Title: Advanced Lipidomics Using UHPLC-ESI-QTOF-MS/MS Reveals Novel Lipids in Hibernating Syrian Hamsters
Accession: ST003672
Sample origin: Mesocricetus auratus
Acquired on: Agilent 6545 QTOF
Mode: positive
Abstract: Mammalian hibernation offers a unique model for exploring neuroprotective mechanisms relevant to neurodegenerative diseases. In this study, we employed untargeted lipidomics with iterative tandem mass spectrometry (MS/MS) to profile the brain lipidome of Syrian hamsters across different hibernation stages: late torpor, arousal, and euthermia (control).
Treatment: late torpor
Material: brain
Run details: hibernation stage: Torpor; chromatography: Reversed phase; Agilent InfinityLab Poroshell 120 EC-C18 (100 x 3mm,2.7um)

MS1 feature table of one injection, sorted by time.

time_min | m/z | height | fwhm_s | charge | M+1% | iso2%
5.45 | 1544.865 | 1.1e3 | 5 | 1 | 79 | -
5.45 | 1566.847 | 1.0e3 | 5 | 1 | 99 | 61
5.45 | 477.389 | 8.5e2 | 5 | - | - | -
5.47 | 762.599 | 3.5e3 | 7 | 1 | 49 | 15
5.47 | 636.567 | 2.8e3 | 6 | 1 | 48 | 17
5.47 | 764.526 | 8.2e2 | 10 | 1 | 65 | -
5.48 | 814.559 | 5.1e3 | 7 | 1 | 58 | -
5.50 | 657.499 | 2.7e3 | 6 | 1 | 68 | -
5.50 | 806.591 | 2.4e3 | 30 | 1 | 56 | -
5.50 | 790.591 | 1.7e3 | 34 | - | - | -
5.50 | 726.550 | 1.4e3 | 23 | - | - | -
5.50 | 785.587 | 7.5e2 | 14 | - | - | -
5.52 | 758.533 | 2.4e3 | 14 | 1 | 47 | -
5.52 | 744.554 | 1.8e3 | 8 | 1 | 52 | -
5.52 | 971.445 | 8.0e2 | 7 | 2 | 111 | -
5.52 | 872.609 | 7.4e2 | 9 | - | - | -
5.53 | 974.449 | 2.8e3 | 7 | 2 | 105 | -
5.53 | 930.485 | 2.6e3 | 11 | 1 | 49 | -
5.53 | 846.620 | 2.5e3 | 21 | 1 | 67 | 35
5.53 | 728.600 | 2.1e3 | 6 | 1 | 53 | -
5.53 | 1057.430 | 1.9e3 | 7 | 2 | 90 | -
5.53 | 274.092 | 1.6e3 | 6 | - | - | -
5.53 | 866.590 | 1.5e3 | 9 | 1 | 63 | -
5.53 | 715.512 | 1.5e3 | 17 | - | - | -
5.53 | 292.102 | 1.4e3 | 5 | - | - | -
5.53 | 1046.438 | 1.4e3 | 7 | 2 | 102 | -
5.53 | 1163.740 | 1.1e3 | 5 | 1 | 59 | -
5.53 | 1384.830 | 1.0e3 | 6 | 1 | 95 | -
5.53 | 850.598 | 9.7e2 | 9 | 1 | 61 | -
5.53 | 921.482 | 9.5e2 | 6 | - | - | -
5.53 | 788.612 | 9.0e2 | 25 | - | - | -
5.53 | 1546.879 | 7.8e2 | 9 | - | - | -
5.53 | 949.462 | 7.5e2 | 6 | 2 | 85 | -
5.55 | 751.582 | 3.9e3 | 28 | 1 | 47 | 24
5.55 | 399.324 | 2.8e3 | 7 | - | - | -
5.55 | 457.378 | 1.2e3 | 5 | - | - | -
5.55 | 735.583 | 9.3e2 | 13 | 1 | 59 | -
5.55 | 469.329 | 9.0e2 | 37 | - | - | -
5.57 | 824.543 | 1.2e3 | 14 | 1 | 60 | -
5.57 | 848.579 | 9.1e2 | 21 | - | - | -
5.57 | 711.584 | 7.6e2 | 29 | - | - | -
5.57 | 613.513 | 7.4e2 | 52 | - | - | -
5.60 | 509.431 | 3.1e3 | 6 | 1 | 34 | -
5.60 | 700.571 | 2.2e3 | 4 | 1 | 52 | -
5.60 | 830.625 | 1.9e3 | 13 | 1 | 56 | -
5.60 | 213.009 | 1.4e3 | 146 | - | - | -
5.60 | 722.554 | 8.3e2 | 4 | - | - | -
5.62 | 772.547 | 1.2e3 | 8 | 1 | 63 | -
5.62 | 791.592 | 8.5e2 | 16 | - | - | -
5.63 | 505.397 | 4.6e3 | 46 | 1 | 39 | -
5.63 | 838.559 | 1.3e3 | 6 | 1 | 49 | -
5.63 | 102.092 | 8.9e2 | 168 | - | - | -
5.65 | 842.589 | 4.5e3 | 7 | 1 | 52 | 26
5.65 | 826.593 | 2.2e3 | 26 | 1 | 63 | -
5.65 | 440.409 | 1.5e3 | 7 | 1 | 47 | -
5.65 | 116.144 | 9.4e2 | 168 | - | - | -
5.67 | 447.347 | 3.4e3 | 46 | 1 | 33 | -
5.67 | 760.582 | 1.6e3 | 8 | 1 | 55 | -
5.67 | 710.559 | 7.6e2 | 34 | - | - | -
5.68 | 738.505 | 1.1e3 | 9 | - | - | -
5.68 | 1494.826 | 1.0e3 | 6 | 1 | 63 | -
5.68 | 202.217 | 7.5e2 | 110 | - | - | -
5.70 | 796.548 | 3.7e3 | 6 | 1 | 46 | -
5.70 | 807.537 | 9.4e2 | 20 | - | - | -
5.70 | 737.501 | 8.3e2 | 10 | - | - | -
5.70 | 1472.844 | 7.9e2 | 5 | - | - | -
5.72 | 782.532 | 3.9e3 | 17 | 1 | 48 | -
5.72 | 822.526 | 1.2e3 | 5 | - | - | -
5.72 | 733.569 | 1.2e3 | 23 | - | - | -
5.72 | 801.546 | 8.1e2 | 5 | - | - | -
5.73 | 385.346 | 2.9e3 | 10 | 1 | 33 | -
5.73 | 824.577 | 2.9e3 | 8 | 1 | 50 | -
5.75 | 806.534 | 1.7e3 | 18 | - | - | -
5.75 | 198.185 | 1.7e3 | 209 | - | - | -
5.75 | 427.382 | 9.0e2 | 22 | - | - | -
5.75 | 714.586 | 8.0e2 | 23 | - | - | -
5.77 | 766.538 | 2.8e3 | 9 | 1 | 56 | 21
5.77 | 485.432 | 1.7e3 | 8 | 1 | 44 | -
5.78 | 726.586 | 1.7e3 | 6 | - | - | -
5.78 | 727.589 | 1.3e3 | 6 | 1 | 40 | -
5.78 | 748.563 | 1.3e3 | 5 | - | - | -
5.78 | 1100.063 | 1.2e3 | 6 | 2 | 138 | -
5.78 | 1122.048 | 1.0e3 | 7 | 2 | 105 | -
5.78 | 820.550 | 1.0e3 | 7 | 1 | 50 | -
5.78 | 1133.036 | 8.2e2 | 4 | 2 | 103 | -
5.78 | 1111.052 | 7.9e2 | 6 | 2 | 111 | -
5.80 | 430.383 | 4.9e3 | 8 | - | - | -
5.80 | 744.554 | 1.4e3 | 11 | - | - | -
5.80 | 469.364 | 1.0e3 | 5 | - | - | -
5.82 | 726.546 | 2.2e3 | 9 | 1 | 53 | -
5.82 | 425.338 | 1.2e3 | 8 | - | - | -
5.82 | 828.609 | 1.2e3 | 48 | 1 | 73 | -
5.82 | 148.954 | 1.0e3 | 168 | - | - | -
5.83 | 130.159 | 5.5e3 | 305 | 1 | 14 | -
5.85 | 657.235 | 2.7e3 | 7 | 1 | 21 | -
5.85 | 760.581 | 1.1e3 | 17 | 1 | 52 | -
5.85 | 788.611 | 7.4e2 | 11 | - | - | -
5.87 | 1079.056 | 2.0e3 | 6 | 2 | 93 | -
5.87 | 623.503 | 1.8e3 | 6 | 1 | 43 | -
5.87 | 1112.030 | 1.3e3 | 6 | 2 | 94 | -
